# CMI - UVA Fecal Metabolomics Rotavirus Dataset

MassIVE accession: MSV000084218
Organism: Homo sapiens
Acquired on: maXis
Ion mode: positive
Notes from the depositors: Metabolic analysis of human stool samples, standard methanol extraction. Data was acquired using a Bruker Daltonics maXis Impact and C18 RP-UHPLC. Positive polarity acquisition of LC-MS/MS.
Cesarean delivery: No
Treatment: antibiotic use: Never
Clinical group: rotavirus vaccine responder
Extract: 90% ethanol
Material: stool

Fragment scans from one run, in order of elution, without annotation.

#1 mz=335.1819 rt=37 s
strong (>30%): 149.060 279.135 281.151 297.148
medium (5-30%): 105.034 106.038 114.052 136.075 138.094 150.063 164.108 166.123 172.097 179.036 182.084 187.112 189.125 200.129 201.079 235.093 280.139 282.154 283.128 298.151 299.158 301.141 316.106 317.176

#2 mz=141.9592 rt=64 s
strong (>30%): 84.960
medium (5-30%): 102.970 109.029 113.948 113.964 118.944 124.035 126.062 129.956 130.967 141.956

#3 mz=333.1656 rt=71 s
strong (>30%): 149.061
medium (5-30%): 105.032 150.064 172.098 279.138 281.153 297.148 315.155
weak (<5%): 116.070 187.111 298.149

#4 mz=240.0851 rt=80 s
strong (>30%): 105.033 163.075 240.083
medium (5-30%): 77.038 81.031 82.065 83.030 91.054 98.866 99.053 110.069 117.095 121.000 124.038 128.068 142.978 146.997 149.041 162.077 164.121 165.005 186.936 192.989 196.135 197.136 209.214 214.934 215.016

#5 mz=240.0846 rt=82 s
strong (>30%): 105.032 163.077 240.085
medium (5-30%): 79.058 84.046 84.960 85.104 100.990 101.062 110.065 113.063 115.008 125.066 127.888 129.042 134.944 139.081 148.034 159.093 160.108 164.115 169.052 186.082 187.013 193.028 198.946 209.071 230.090

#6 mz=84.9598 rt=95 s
strong (>30%): 84.081 84.960
medium (5-30%): 84.044

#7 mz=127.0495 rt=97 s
strong (>30%): 84.960 127.048
medium (5-30%): 81.068 82.065 83.052 84.045 85.046 85.966 88.025 96.042 98.060 99.083 101.063 109.028 109.064 110.063 111.048
weak (<5%): 85.063 107.948

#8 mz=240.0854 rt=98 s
strong (>30%): 105.035 163.075 240.086
medium (5-30%): 77.037 81.032 86.098 97.063 100.039 109.066 113.960 122.095 124.072 127.023 127.049 135.002 140.098 155.035 161.112 163.025 164.984 180.959 181.086 185.011 196.115 196.132 207.109 219.104 224.088

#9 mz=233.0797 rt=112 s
strong (>30%): 84.959 233.080
medium (5-30%): 84.077 86.059 98.099 100.969 115.973 122.995 124.078 125.986 128.074 145.013 156.101 158.928 162.970 165.005 176.983 177.004 180.977 181.032 183.021 191.021 193.007 203.939 206.992 214.149 215.136 218.115

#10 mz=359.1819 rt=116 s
strong (>30%): 163.078 164.077 198.111 323.163
medium (5-30%): 105.033 110.072 116.071 124.996 128.073 140.071 142.090 143.089 146.037 165.110 180.103 213.971 216.123 217.134 229.045 231.088 240.047 262.083 262.915 309.140 325.162 341.159 342.176 351.193

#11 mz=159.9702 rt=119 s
strong (>30%): 84.959 97.970 100.073 113.963 127.075 131.974 141.958 159.969
medium (5-30%): 81.031 83.005 88.922 99.084 102.093 104.053 105.036 112.951 113.029 113.080 118.062 126.969 128.069 136.950 141.093 142.961 142.982 145.086 146.023 148.978

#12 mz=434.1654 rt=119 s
strong (>30%): 434.164
medium (5-30%): 81.032 175.074 205.096 220.956 227.101 230.099 235.144 272.109 273.085 285.152 311.002 316.171 329.022 337.106 343.013 345.162 355.173 400.156 432.243
weak (<5%): 127.037 178.040 179.077 223.047 255.134 354.161 414.187 417.182

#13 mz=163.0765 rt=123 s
strong (>30%): 84.961 105.034 163.077
medium (5-30%): 86.955 94.065 100.990 103.041 103.076 117.960 127.074 127.977 128.929 130.065 134.979 139.052 143.011 147.064 154.963
weak (<5%): 131.013

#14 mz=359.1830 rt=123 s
strong (>30%): 105.034 163.077 323.160
medium (5-30%): 124.098 139.089 149.064 162.862 180.106 198.111 216.125 226.109 228.110 257.174 261.051 263.139 285.986 296.041 333.693 341.168 342.175
weak (<5%): 86.094 124.085 137.060 167.025 182.112 205.062 211.111 321.141

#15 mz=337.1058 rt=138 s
strong (>30%): 281.149 337.106
medium (5-30%): 136.076 299.159
weak (<5%): 95.053 105.041 110.975 121.121 126.022 145.075 148.987 150.101 154.087 172.097 178.124 189.126 214.152 235.146 236.149 274.127 282.154 294.676 300.161 314.226 317.175 318.149 318.202 335.168

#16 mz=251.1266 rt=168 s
strong (>30%): 151.088 193.099 211.108 251.128
medium (5-30%): 87.044 104.053 111.090 121.074 124.074 134.100 135.074 136.063 145.058 145.103 149.062 155.097 160.081 169.096 179.155 190.114 194.100 199.112 206.155 218.121 232.126 233.163 234.092 235.101

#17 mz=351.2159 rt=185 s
strong (>30%): 351.217
medium (5-30%): 333.209 349.195
weak (<5%): 85.029 107.087 109.067 111.087 134.064 143.114 148.074 152.056 160.065 164.102 178.087 178.135 180.065 182.102 202.092 221.113 221.164 232.120 236.079 253.128 317.218 322.180 334.211 335.227 349.251

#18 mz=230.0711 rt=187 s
strong (>30%): 105.033 149.060 150.064
medium (5-30%): 77.038 106.038 145.019 151.066 160.992 163.028 179.002 181.038 197.012 207.057 215.023 225.066 230.071
weak (<5%): 86.097 95.048 100.988 107.084 147.983 165.994 184.004 193.160 211.170 212.104

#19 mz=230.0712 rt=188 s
strong (>30%): 105.034 106.037 149.060 150.064
medium (5-30%): 99.046 107.086 111.043 141.094 143.109 160.989 165.995 194.128 197.015 207.057 211.092 211.172 212.101 215.027 225.066 230.070
weak (<5%): 81.071 94.065 100.108 108.045 119.058 179.002 181.036 228.102

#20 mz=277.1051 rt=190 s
strong (>30%): 277.109
medium (5-30%): 93.069 116.071 120.002 120.050 122.064 134.098 136.100 137.084 137.107 145.104 148.112 150.099 151.117 153.089 173.127 176.139 191.070 202.035 212.121 212.171 222.106 230.117 232.060 257.192 259.167 260.202 271.155

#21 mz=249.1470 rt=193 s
strong (>30%): 249.147
medium (5-30%): 83.057 85.029 93.073 104.942 129.071 133.072 150.127 150.884 157.015 158.100 161.081 164.140 169.074 173.134 176.893 186.026 187.006 197.104 201.078 208.953 216.072 218.065 230.120 231.140 233.146 242.952 247.073

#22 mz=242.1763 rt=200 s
strong (>30%): 109.065 119.048 242.178
medium (5-30%): 84.083 85.062 87.102 99.068 105.032 115.052 116.968 126.089 127.039 131.083 133.096 135.081 141.017 141.957 164.085 165.068 178.133 187.081 187.111 195.129 195.161 203.040 218.072 223.135 235.108

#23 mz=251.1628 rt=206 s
strong (>30%): 251.163
medium (5-30%): 125.098 134.045 182.049
weak (<5%): 79.054 95.086 99.042 113.061 115.073 119.050 134.025 141.093 146.032 153.074 154.079 160.999 182.000 184.047 193.094 194.050 199.100 202.111 205.126 221.087 232.055 233.148 234.148 244.123

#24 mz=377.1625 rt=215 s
strong (>30%): 258.102
medium (5-30%): 105.033 160.992 179.002 197.012 197.084 206.087 215.023 259.103 295.085
weak (<5%): 277.078 313.094

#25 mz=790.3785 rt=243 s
strong (>30%): 105.070 121.065 387.183 409.163
medium (5-30%): 106.075 111.044 129.055 147.064 267.127 388.183 404.210 410.160
weak (<5%): 105.044 122.067 281.102 389.192

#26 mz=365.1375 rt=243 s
strong (>30%): 365.138
medium (5-30%): 83.050 95.051 101.059 105.070 107.064 119.049 120.081 122.097 132.081 136.044 149.021 165.093 166.124 210.152 215.023 216.079 225.080 233.136 234.184 240.101 249.114 252.159 254.124 256.184 289.180 294.167 302.165

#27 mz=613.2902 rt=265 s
strong (>30%): 613.288
medium (5-30%): 82.073 87.043 89.048 99.045 169.093 181.052 199.067 209.049 213.040 227.063 227.126 243.118 245.068 247.015 254.103 263.080 264.143 301.095 396.242 425.185 427.234 449.158 453.178 532.302 595.414 611.330 611.384

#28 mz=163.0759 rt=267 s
strong (>30%): 105.034 163.078
medium (5-30%): 83.047 84.959 98.962 100.076 100.942 104.009 121.067 123.121 129.054 138.993 139.987 146.078 153.023
weak (<5%): 110.091

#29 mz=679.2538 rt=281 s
strong (>30%): 337.109 365.139
medium (5-30%): 116.068 125.102 133.103 136.073 177.108 251.180 260.159 301.065 338.108 365.198 365.240 366.140 367.153 390.100 676.439 677.371
weak (<5%): 147.005 162.059 221.154 227.141 284.089 292.240 363.259 366.226 416.245 430.246

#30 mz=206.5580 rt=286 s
strong (>30%): 105.034
medium (5-30%): 78.045 95.087 117.003 143.002 143.993 148.078 150.063 160.992 161.992 165.995 179.001 180.002 184.005 195.046 197.013 203.018
weak (<5%): 81.033 83.086 88.991 106.034 124.993 128.959 133.108 150.125 189.092 196.034 204.058

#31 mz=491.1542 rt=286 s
strong (>30%): 105.033 334.097
medium (5-30%): 149.060 160.991 179.002 197.014 215.026 335.101 475.104
weak (<5%): 150.059 184.075 267.057

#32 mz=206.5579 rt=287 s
strong (>30%): 105.034
medium (5-30%): 84.959 106.039 115.999 119.050 125.045 131.003 134.976 137.018 138.065 147.071 147.124 148.020 149.062 151.023 159.083 160.993 163.027 165.009 165.076 179.004 180.072 182.043 184.989 192.042 195.044 196.128 197.012

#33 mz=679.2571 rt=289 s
strong (>30%): 337.108 365.135
medium (5-30%): 83.089 109.103 120.056 165.128 179.001 195.032 231.120 243.105 251.204 319.206 338.101 365.209 366.142 387.020 387.157 387.242 391.140 391.203 425.299 543.758 571.669 620.250 650.104 675.368 677.358 677.442

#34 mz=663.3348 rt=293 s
strong (>30%): 249.110 663.336
medium (5-30%): 97.103 103.040 125.101 147.068 149.061 170.995 193.083 210.128 214.142 225.086 228.121 251.125 255.136 337.104 338.110 339.112 350.191 351.179 391.241 409.347 475.227 476.245 521.195 621.374 661.356 661.444

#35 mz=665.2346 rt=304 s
strong (>30%): 337.106 351.121
medium (5-30%): 125.061 133.085 146.099 166.099 171.114 172.942 175.095 235.137 254.030 270.802 273.172 338.108 339.108 352.127 402.341 458.946 663.347
weak (<5%): 81.071 95.984 103.071 175.064 237.095 239.052 242.913 464.314 535.258

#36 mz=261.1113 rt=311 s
strong (>30%): 261.113
medium (5-30%): 109.101 118.065 123.116 146.096 149.133 180.019 224.745 225.121
weak (<5%): 227.202

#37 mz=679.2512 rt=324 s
strong (>30%): 337.106 365.137
medium (5-30%): 337.206 338.113 366.141
weak (<5%): 319.191 338.208 676.390

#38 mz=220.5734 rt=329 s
strong (>30%): 105.034 215.024
medium (5-30%): 77.038 106.037 117.002 147.984 160.956 160.991 179.003 197.015 203.147
weak (<5%): 81.033 81.066 95.045 115.054 128.935 128.967 131.003 148.188 161.036 161.997 163.077 167.040 168.009 170.993 182.954 203.049 215.057

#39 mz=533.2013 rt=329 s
strong (>30%): 105.034 163.076 362.129
medium (5-30%): 106.037 160.991 179.002 197.013 215.027 301.111 363.137 503.138
weak (<5%): 149.061 164.079 399.118 504.142 521.145

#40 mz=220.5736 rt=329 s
strong (>30%): 105.034
medium (5-30%): 77.037 106.037 110.951 118.984 160.990 163.073 179.003 197.014 209.064 215.023
weak (<5%): 81.032 99.041 128.983 129.966 137.979 145.002 151.119 157.051 158.994 163.112 165.996 180.011 197.974 203.108 203.143 212.986 218.072

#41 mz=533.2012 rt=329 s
strong (>30%): 105.034 301.110 362.129
medium (5-30%): 160.993 163.076 179.001 197.014 215.021 363.132 503.140 504.137
weak (<5%): 106.037 149.062 319.050 381.102 399.110 521.154

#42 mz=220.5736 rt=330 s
strong (>30%): 105.034 215.022
medium (5-30%): 95.049 106.037 131.003 160.989 163.081 165.055 177.086 179.002 197.016 197.976
weak (<5%): 78.041 96.894 99.083 121.103 132.042 150.056 150.982 154.991 163.109 165.999 167.999 175.031 194.969 199.006 211.997 212.990

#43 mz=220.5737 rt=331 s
strong (>30%): 105.034 215.022
medium (5-30%): 95.047 106.038 160.989 166.986 179.006 196.955 197.014 216.026
weak (<5%): 91.054 94.861 117.004 118.963 137.130 143.068 163.069 165.993 170.995 178.007 181.093 181.961 197.182 198.015 202.153 204.040 208.005 218.059

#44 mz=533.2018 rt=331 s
strong (>30%): 105.034 301.113 362.130
medium (5-30%): 89.060 90.062 133.087 160.991 163.076 164.083 179.003 197.017 215.022 363.130 399.109 503.139 504.132 521.149 522.160
weak (<5%): 85.099 102.068 155.098 166.088 221.140 301.032 302.113 365.140 531.325 531.361

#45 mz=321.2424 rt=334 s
strong (>30%): 321.240
medium (5-30%): 87.087 89.063 127.102 135.120 137.095 145.018 167.082 184.958 197.014 217.110 220.835 220.870 254.845 265.122 273.060 279.114 287.051 313.057 314.082 317.296
weak (<5%): 221.040

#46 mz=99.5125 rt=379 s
strong (>30%): 79.000 86.998 88.007 96.009 97.010
medium (5-30%): 82.065 83.086 96.992

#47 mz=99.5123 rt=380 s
strong (>30%): 97.010
medium (5-30%): 79.001 88.003 89.945 96.009 98.005

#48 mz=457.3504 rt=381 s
strong (>30%): 457.352
medium (5-30%): 455.355
weak (<5%): 89.060 97.065 119.084 124.076 125.136 133.098 139.080 145.016 164.103 172.118 207.172 229.024 229.167 230.174 233.156 244.166 258.998 269.957 288.131 303.759 318.209 357.142 399.319 411.208 437.340 455.302

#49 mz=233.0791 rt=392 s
strong (>30%): 233.078
medium (5-30%): 115.963 158.996 175.082 187.959 192.009 192.946 193.006 197.119 224.157 229.079
weak (<5%): 125.126

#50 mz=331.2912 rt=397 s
strong (>30%): 149.061
medium (5-30%): 77.004 81.069 82.073 98.985 117.071 135.040 148.092 148.963 149.946 150.066 151.092 158.086 160.992 162.908 200.085 205.164 219.211 220.881 258.865 284.929 285.900 303.276 313.276 315.205 329.072 329.162 329.300

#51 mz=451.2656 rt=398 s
strong (>30%): 451.270
medium (5-30%): 89.061 95.086 97.065 126.983 127.039 131.000 133.086 169.163 174.898 177.120 193.088 194.918 208.160 237.166 239.076 239.153 271.867 321.106 325.294 341.830 345.039 373.055 392.308 413.184 432.315 449.294 449.337
